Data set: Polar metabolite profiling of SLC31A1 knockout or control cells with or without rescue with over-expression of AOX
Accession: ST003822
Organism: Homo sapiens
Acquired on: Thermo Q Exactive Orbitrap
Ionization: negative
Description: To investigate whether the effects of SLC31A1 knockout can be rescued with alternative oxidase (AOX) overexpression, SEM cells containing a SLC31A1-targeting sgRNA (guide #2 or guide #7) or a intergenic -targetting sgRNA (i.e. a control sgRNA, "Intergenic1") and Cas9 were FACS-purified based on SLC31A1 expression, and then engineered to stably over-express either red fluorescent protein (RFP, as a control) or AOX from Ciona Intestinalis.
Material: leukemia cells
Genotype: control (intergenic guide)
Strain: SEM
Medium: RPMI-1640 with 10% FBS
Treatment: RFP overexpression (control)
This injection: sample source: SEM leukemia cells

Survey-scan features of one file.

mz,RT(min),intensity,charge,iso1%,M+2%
600.818,17.96,1.9e5,-,-,-
897.710,17.97,1.1e6,-,-,-
163.964,17.97,1.0e6,-,-,-
402.873,17.97,1.0e6,-,-,-
362.892,17.97,9.7e5,-,-,-
296.921,17.97,9.2e5,-,-,-
732.096,17.97,8.6e5,-,-,-
767.420,17.97,8.2e5,-,-,-
526.829,17.97,7.7e5,-,-,-
683.445,17.97,7.3e5,-,-,-
228.920,17.97,6.0e5,-,-,-
931.699,17.97,5.3e5,1,53,-
845.231,17.97,4.9e5,-,-,-
270.929,17.97,4.3e5,-,-,-
895.375,17.97,3.9e5,-,-,-
826.735,17.97,3.9e5,-,-,-
123.971,17.97,3.7e5,-,-,-
878.215,17.97,3.0e5,-,-,-
567.832,17.97,2.7e5,-,-,-
812.749,17.97,2.4e5,-,-,-
228.947,17.97,2.3e5,-,-,-
165.974,17.97,2.0e5,-,-,-
311.939,17.97,1.7e5,-,-,-
73.978,17.97,1.7e5,-,-,-
377.911,17.97,1.6e5,-,-,-
400.655,17.97,1.2e5,-,-,-
82.087,17.97,1.1e5,-,-,-
87.974,17.97,1.1e5,-,-,-
555.826,17.97,1.0e5,-,-,-
286.975,17.97,9.8e4,-,-,-
579.813,17.99,1.4e6,-,-,-
441.865,17.99,1.2e6,-,-,-
400.912,17.99,1.9e5,-,-,-
228.951,17.99,1.6e5,-,-,-
646.792,17.99,1.5e5,-,-,-
334.930,17.99,1.4e5,-,-,-
351.963,17.99,8.2e4,-,-,-
140.978,17.99,1.3e6,-,-,-
312.915,17.99,1.1e6,-,-,-
206.950,17.99,1.1e6,-,-,-
789.410,17.99,1.0e6,-,-,-
164.965,17.99,9.2e5,-,-,-
719.769,17.99,8.6e5,-,-,-
560.318,17.99,6.4e5,-,-,-
739.262,17.99,5.5e5,-,-,-
375.923,17.99,5.2e5,-,-,-
228.942,17.99,4.9e5,-,-,-
508.837,17.99,4.3e5,-,-,-
185.976,17.99,3.9e5,-,-,-
91.640,17.99,3.7e5,-,-,-
334.914,17.99,2.5e5,-,-,-
825.064,17.99,2.3e5,-,-,-
228.840,17.99,2.3e5,-,-,-
692.786,17.99,2.3e5,-,-,-
270.962,17.99,2.1e5,-,-,-
483.875,17.99,1.6e5,-,-,-
387.879,17.99,1.6e5,-,-,-
294.769,17.99,1.5e5,-,-,-
655.293,17.99,1.1e5,-,-,-
272.922,18.02,1.1e6,-,-,-
802.743,18.02,1.1e6,-,-,-
348.889,18.02,1.0e6,-,-,-
864.725,18.02,7.5e5,-,-,-
484.851,18.02,7.1e5,-,-,-
838.064,18.02,6.8e5,-,-,-
134.973,18.02,4.0e5,-,-,-
838.398,18.02,2.9e5,-,-,-
334.880,18.02,2.5e5,-,-,-
378.886,18.02,2.4e5,-,-,-
898.211,18.02,2.4e5,-,-,-
489.854,18.02,2.3e5,-,-,-
102.990,18.02,1.9e5,-,-,-
88.004,18.02,1.5e5,-,-,-
101.989,18.02,1.5e5,-,-,-
334.734,18.02,1.1e5,-,-,-
595.819,18.02,1.0e5,-,-,-
684.113,18.02,9.9e4,-,-,-
73.728,18.02,8.3e4,-,-,-
401.083,18.04,7.7e4,-,-,-
147.963,18.04,5.3e5,-,-,-
666.785,18.04,5.1e5,-,-,-
792.247,18.04,4.4e5,-,-,-
388.888,18.04,2.5e5,-,-,-
751.262,18.04,2.2e5,-,-,-
163.017,18.04,1.8e5,-,-,-
229.026,18.04,1.6e5,-,-,-
878.716,18.04,1.5e5,-,-,-
441.895,18.04,1.4e5,-,-,-
182.005,18.04,1.2e5,-,-,-
587.853,18.04,1.0e5,-,-,-
220.919,18.04,9.7e4,-,-,-
523.867,18.04,9.0e4,-,-,-
369.386,18.06,7.9e4,-,-,-
767.753,18.06,2.7e5,-,-,-
387.879,18.06,1.4e5,-,-,-
860.722,18.06,1.4e5,-,-,-
540.820,18.06,9.5e4,-,-,-
254.930,18.06,7.4e4,-,-,-
372.895,18.08,1.3e5,-,-,-
334.949,18.08,7.0e4,-,-,-
167.961,18.09,3.7e5,-,-,-
231.943,18.09,7.1e4,-,-,-
211.953,18.11,2.4e5,-,-,-
163.015,18.11,2.3e5,-,-,-
146.987,18.11,1.6e5,-,-,-
866.725,18.11,1.6e5,-,-,-
335.057,18.11,9.2e4,-,-,-
103.028,18.11,7.8e4,-,-,-
266.929,18.14,1.8e5,-,-,-
931.196,18.14,1.5e5,-,-,-
205.974,18.14,1.3e5,-,-,-
227.202,18.14,1.1e5,-,-,-
200.958,18.14,1.1e5,-,-,-
754.758,18.16,1.1e5,-,-,-
227.022,18.16,1.0e5,-,-,-
720.770,18.16,9.2e4,-,-,-
412.887,18.16,7.0e4,-,-,-
567.803,18.19,2.2e5,-,-,-
587.799,18.21,1.3e5,-,-,-
852.719,18.21,1.8e5,-,-,-
958.680,18.21,9.1e4,-,-,-
726.752,18.24,3.4e5,-,-,-
640.783,18.24,2.8e5,-,-,-
746.748,18.24,2.6e5,-,-,-
127.004,18.24,2.2e5,-,-,-
799.732,18.24,1.9e5,-,-,-
905.696,18.24,1.4e5,-,-,-
808.064,18.24,1.3e5,-,-,-
122.025,18.24,1.2e5,-,-,-
498.846,18.24,1.1e5,-,-,-
356.376,18.24,1.0e5,-,-,-
409.357,18.24,9.0e4,-,-,-
81.991,18.24,7.3e4,-,-,-
674.773,18.24,7.2e4,-,-,-
693.767,18.26,2.6e5,-,-,-
668.766,18.26,1.8e5,1,19,35
461.838,18.26,1.1e5,-,-,-
408.856,18.26,1.1e6,1,10,-
355.874,18.26,9.0e5,-,-,-
562.801,18.26,6.3e5,1,9,-
840.707,18.26,4.5e5,-,-,-
673.770,18.26,3.5e5,-,-,-
620.786,18.26,2.9e5,-,-,-
946.671,18.26,2.8e5,-,-,-
779.736,18.26,2.4e5,-,-,-
832.716,18.26,1.8e5,-,-,-
98.025,18.26,1.5e5,-,-,-
376.372,18.26,1.1e5,2,68,-
860.702,18.26,1.0e5,-,-,-
457.839,18.26,9.1e4,-,-,-
774.734,18.26,8.6e4,-,-,-
500.825,18.28,8.5e4,-,-,-
628.774,18.29,7.4e5,1,9,9
375.870,18.29,7.1e5,-,-,-
734.739,18.29,4.5e5,-,-,-
681.758,18.29,2.0e5,1,31,-
342.884,18.29,1.4e5,-,-,-
807.719,18.29,1.4e5,-,-,-
787.723,18.29,1.3e5,-,-,-
415.859,18.29,1.2e5,-,-,-
754.738,18.29,1.1e5,-,-,-
893.688,18.29,1.0e5,-,-,-
356.874,18.29,9.0e4,-,-,-
481.831,18.29,8.1e4,-,-,-
522.807,18.31,9.1e5,1,7,9
648.770,18.31,1.6e5,1,24,-
351.874,18.31,1.2e5,-,-,-
469.825,18.31,8.0e4,-,-,-
352.869,18.31,2.0e5,-,-,-
701.753,18.31,1.9e5,-,-,-
392.882,18.31,1.7e5,-,-,-
962.646,18.31,1.6e5,-,-,-
742.725,18.31,1.4e5,-,-,-
432.874,18.31,1.3e5,-,-,-
575.790,18.31,1.2e5,-,-,-
689.745,18.31,1.1e5,-,-,-
595.787,18.31,1.0e5,-,-,-
924.686,18.31,7.8e4,-,-,-
309.894,18.33,1.7e5,-,-,-
603.773,18.33,1.1e5,-,-,-
656.756,18.33,1.1e5,1,44,-
284.899,18.34,4.0e5,-,-,-
644.748,18.34,3.7e5,1,20,13
750.716,18.34,3.0e5,-,-,-
856.681,18.34,2.4e5,-,-,-
326.909,18.34,2.3e5,-,-,-
288.896,18.34,1.6e5,-,-,-
636.761,18.34,1.6e5,-,-,-
474.807,18.34,1.3e5,-,-,-
325.926,18.34,1.1e5,-,-,-
709.740,18.34,1.0e5,-,-,-
978.619,18.34,9.1e4,-,-,-
540.779,18.34,8.9e4,-,-,-
312.894,18.34,8.0e4,-,-,-
803.695,18.34,7.9e4,-,-,-
293.899,18.34,7.3e4,-,-,-
578.775,18.36,3.1e5,-,-,-
363.861,18.36,2.9e5,-,-,-
383.857,18.36,2.4e5,-,-,-
285.933,18.36,2.1e5,-,-,-
